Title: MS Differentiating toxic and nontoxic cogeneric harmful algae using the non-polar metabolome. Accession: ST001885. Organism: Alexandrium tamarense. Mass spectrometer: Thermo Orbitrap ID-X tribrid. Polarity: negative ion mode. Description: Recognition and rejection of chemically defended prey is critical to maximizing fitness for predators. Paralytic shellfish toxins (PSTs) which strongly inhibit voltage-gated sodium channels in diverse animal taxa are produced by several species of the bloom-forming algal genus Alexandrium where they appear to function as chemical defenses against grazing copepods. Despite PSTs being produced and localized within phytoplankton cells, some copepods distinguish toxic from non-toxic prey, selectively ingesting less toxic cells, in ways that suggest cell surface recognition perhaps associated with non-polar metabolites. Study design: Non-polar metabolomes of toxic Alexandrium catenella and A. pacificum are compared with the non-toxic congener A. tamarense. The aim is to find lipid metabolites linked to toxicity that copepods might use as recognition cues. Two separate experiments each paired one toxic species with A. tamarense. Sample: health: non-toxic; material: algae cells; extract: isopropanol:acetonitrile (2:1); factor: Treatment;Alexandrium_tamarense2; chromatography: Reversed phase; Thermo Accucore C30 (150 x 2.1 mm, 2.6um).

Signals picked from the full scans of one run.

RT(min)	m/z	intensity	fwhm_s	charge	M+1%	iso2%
6.51	706.680	6.3e5	14	1	26	-
6.51	825.641	4.0e5	6	1	63	26
6.51	1262.037	3.0e5	6	1	74	36
6.51	731.692	1.9e5	8	-	-	-
6.51	779.616	1.7e5	3	-	-	-
6.51	723.578	1.7e5	4	1	73	-
6.51	945.704	1.4e5	7	-	-	-
6.51	852.681	1.4e5	6	-	-	-
6.52	809.575	5.8e5	5	1	74	19
6.52	877.608	4.2e5	5	1	60	-
6.52	1039.602	4.0e5	4	1	84	32
6.52	799.646	3.7e5	9	1	56	-
6.52	665.536	2.5e5	3	-	-	-
6.52	988.493	2.2e5	4	1	72	-
6.52	789.615	2.1e5	3	1	67	-
6.52	808.578	2.0e5	4	-	-	-
6.52	721.599	1.6e5	7	-	-	-
6.52	677.682	1.4e5	9	-	-	-
6.52	686.537	1.4e5	3	-	-	-
6.53	791.583	9.4e5	3	1	49	16
6.53	951.709	6.8e5	4	1	60	20
6.53	801.662	6.3e5	4	1	63	17
6.53	825.662	4.5e5	7	1	62	-
6.53	1100.749	3.1e5	3	1	39	-
6.53	708.547	2.2e5	3	-	-	-
6.53	1084.729	2.0e5	4	1	80	-
6.53	947.720	1.9e5	4	1	71	-
6.53	1085.644	1.7e5	3	1	102	-
6.53	1426.165	1.7e5	2	1	85	-
6.53	715.573	1.7e5	4	1	53	-
6.53	673.650	1.4e5	6	-	-	-
6.53	671.619	1.4e5	4	-	-	-
6.54	885.683	5.1e5	3	1	49	-
6.54	907.602	5.0e5	4	1	63	28
6.54	955.725	3.6e5	4	1	67	25
6.54	911.699	2.8e5	3	1	70	-
6.54	563.540	2.5e5	9	-	-	-
6.54	805.729	1.7e5	11	-	-	-
6.54	750.706	1.5e5	9	-	-	-
6.54	903.636	1.5e5	6	-	-	-
6.54	1029.741	1.5e5	4	1	69	-
6.54	1790.263	1.5e5	2	-	-	-
6.54	709.543	9.2e5	4	1	44	12
6.54	961.638	8.3e5	3	1	81	23
6.54	733.543	6.5e5	3	1	50	-
6.54	1397.348	4.9e5	3	1	66	36
6.54	549.527	4.2e5	6	1	34	-
6.54	835.590	3.3e5	4	1	60	-
6.54	719.532	3.1e5	3	1	58	-
6.54	1395.348	2.9e5	3	1	122	-
6.54	691.661	2.8e5	11	1	62	-
6.54	819.745	2.7e5	8	1	46	-
6.54	775.719	2.6e5	9	1	65	-
6.54	721.672	2.6e5	7	-	-	-
6.54	960.641	2.4e5	3	-	-	-
6.54	747.687	2.1e5	9	-	-	-
6.54	732.547	2.1e5	3	-	-	-
6.54	762.706	2.0e5	8	-	-	-
6.54	921.704	2.0e5	6	1	63	-
6.54	1099.713	1.9e5	4	1	71	-
6.54	861.756	1.9e5	4	-	-	-
6.54	847.776	1.8e5	7	1	67	-
6.54	803.714	1.6e5	9	1	54	-
6.54	291.008	1.6e5	12	-	-	-
6.54	763.682	1.5e5	9	1	71	-
6.54	845.761	1.5e5	8	1	64	-
6.54	691.624	1.4e5	7	-	-	-
6.54	969.726	1.4e5	2	-	-	-
6.55	299.099	6.4e5	11	-	-	-
6.55	1005.741	4.9e5	4	1	70	27
6.55	605.551	3.8e5	6	1	48	-
6.55	789.734	2.6e5	11	1	62	-
6.55	661.650	1.9e5	6	-	-	-
6.55	495.479	1.7e5	11	-	-	-
6.55	1470.932	1.7e5	3	-	-	-
6.55	593.551	1.6e5	17	1	55	-
6.56	293.176	4.2e5	13	1	22	-
6.56	803.750	4.2e5	12	1	59	-
6.56	876.380	2.7e5	3	1	41	-
6.56	345.104	2.6e5	11	-	-	-
6.56	777.734	2.5e5	6	1	62	-
6.56	565.556	2.0e5	12	1	48	-
6.56	1125.728	1.6e5	3	-	-	-
6.57	1358.747	4.6e5	4	1	68	36
6.57	733.708	4.4e5	10	-	-	-
6.57	763.719	4.3e5	6	1	43	-
6.57	667.879	2.3e5	4	2	69	-
6.57	1075.746	2.3e5	4	1	82	-
6.57	961.714	1.8e5	2	-	-	-
6.58	710.594	3.2e5	3	-	-	-
6.58	769.580	1.8e5	7	1	47	-
6.60	997.699	2.3e5	4	1	54	-
6.60	1237.768	2.1e5	4	1	72	-
6.61	1123.747	3.4e5	4	1	92	-
6.61	1071.715	2.1e5	3	1	83	-
6.62	159.975	1.8e5	3	-	-	-
6.62	1051.710	1.7e5	4	1	75	-
6.62	987.490	1.7e5	4	-	-	-
6.62	1324.766	1.4e5	4	1	86	-
6.63	866.339	7.7e5	3	1	46	-
6.63	930.705	6.5e5	3	1	72	23
6.63	1359.878	3.7e5	4	1	95	35
6.63	737.594	2.9e5	4	1	46	-
6.63	1025.587	2.9e5	6	1	70	29
6.63	763.610	2.1e5	3	1	45	-
6.63	1025.698	1.8e5	3	1	52	-
6.63	845.688	1.8e5	4	1	43	-
6.63	859.667	1.4e5	3	1	54	-
6.64	1011.571	3.3e5	4	1	89	-
6.64	851.677	2.9e5	6	1	64	-
6.64	1169.919	2.7e5	4	1	82	-
6.64	170.833	2.2e5	9	-	-	-
6.64	1053.618	2.1e5	3	1	56	-
6.64	927.697	1.6e5	3	1	63	-
6.65	1372.763	4.6e5	3	1	92	31
6.65	897.539	3.1e5	3	1	67	-
6.65	1149.762	2.8e5	3	1	85	-
6.65	1033.724	1.8e5	3	1	83	-
6.65	1437.887	1.6e5	4	1	75	-
6.66	825.662	8.9e5	6	1	64	-
6.66	1025.731	4.6e5	3	1	60	26
6.66	1011.607	4.1e5	3	1	99	-
6.66	1073.731	4.0e5	4	1	83	-
6.66	777.662	2.6e5	3	1	49	-
6.66	983.540	1.4e5	5	-	-	-
6.66	704.584	6.7e5	3	1	46	11
6.66	674.886	3.1e5	4	2	60	-
6.67	1079.714	2.5e5	3	-	-	-
6.67	1151.778	2.3e5	3	1	99	-
6.67	231.932	1.8e5	11	-	-	-
6.68	719.692	4.9e5	4	1	53	12
6.68	747.724	2.5e5	4	-	-	-
6.68	633.582	2.0e5	7	-	-	-
6.69	1409.895	4.1e5	3	1	95	-
6.69	1469.367	3.1e5	2	1	92	-
6.69	877.693	1.4e5	8	1	53	-
6.71	799.646	5.2e5	5	1	68	18
6.71	1360.882	2.5e5	4	-	-	-
6.71	1483.944	2.0e5	5	1	96	-
6.71	1988.438	1.8e5	2	1	93	-
6.72	724.610	2.3e5	4	1	47	-
6.74	1270.824	5.8e5	3	1	61	27
6.74	705.576	4.3e5	3	1	42	-
6.74	946.692	3.6e5	4	1	78	37
6.74	896.691	1.8e5	5	1	33	-
6.75	1045.804	1.9e5	5	1	61	-
6.76	1001.697	5.8e5	4	1	51	-
6.76	856.689	3.3e5	4	1	70	-
6.76	1129.760	1.9e5	3	1	61	-
6.77	1045.532	7.3e5	4	1	89	40
6.77	1409.894	5.7e5	4	1	84	40
6.77	1003.713	4.2e5	3	1	78	20
6.77	720.371	2.1e5	3	-	-	-
6.77	903.636	1.9e5	4	1	68	-
6.77	527.448	1.9e5	4	1	51	-
6.77	1245.826	1.6e5	3	1	67	-
6.77	1654.295	1.5e5	2	-	-	-
6.78	861.683	6.5e5	4	1	53	18
6.78	887.699	6.1e5	3	1	60	18
6.78	785.575	3.2e5	4	1	72	-
6.78	1101.762	2.1e5	3	1	97	-
6.79	1309.863	2.9e5	4	1	71	34
6.79	905.640	2.7e5	4	1	57	-
6.79	1543.386	2.2e5	3	1	139	-
6.79	741.568	1.5e5	3	-	-	-
6.80	1281.832	5.3e5	3	1	85	33
6.80	1033.724	2.5e5	4	1	55	-
6.80	789.770	1.7e5	3	-	-	-
6.81	959.740	1.6e5	3	-	-	-
6.82	689.682	4.8e5	12	1	57	-
6.82	1193.750	4.7e5	4	1	104	34
6.82	577.556	3.2e5	8	1	36	-
6.82	855.709	1.9e5	3	1	68	-
6.83	829.693	8.4e5	3	1	66	23
6.83	955.740	2.6e5	4	1	82	33
6.83	693.615	2.5e5	4	1	51	-
6.83	231.932	2.3e5	9	-	-	-
6.83	607.603	1.8e5	12	1	55	-
6.83	889.823	1.7e5	8	1	54	-
6.83	738.625	1.5e5	5	-	-	-
6.83	649.614	1.4e5	8	-	-	-
6.84	684.547	9.0e5	3	-	-	-
6.84	827.677	7.3e5	3	1	52	-
6.84	1006.759	5.3e5	3	1	28	-
6.84	957.683	5.3e5	4	1	63	-
6.84	1005.756	4.7e5	4	-	-	-
6.84	641.536	4.1e5	3	-	-	-
6.84	805.766	3.4e5	8	1	70	-
6.84	791.750	3.3e5	7	1	47	-
6.84	647.598	3.2e5	4	1	33	-
6.84	933.683	3.2e5	3	1	76	-
6.84	831.781	2.7e5	7	1	53	-
6.84	861.792	2.6e5	9	1	50	-
6.84	591.572	2.6e5	10	1	38	-
6.84	819.781	2.3e5	8	1	64	-
6.84	773.739	1.9e5	8	1	58	-
6.84	607.567	1.9e5	6	1	41	46
6.84	1266.069	1.7e5	3	-	-	-
6.84	495.479	1.6e5	10	-	-	-
6.84	801.771	1.6e5	7	1	49	-
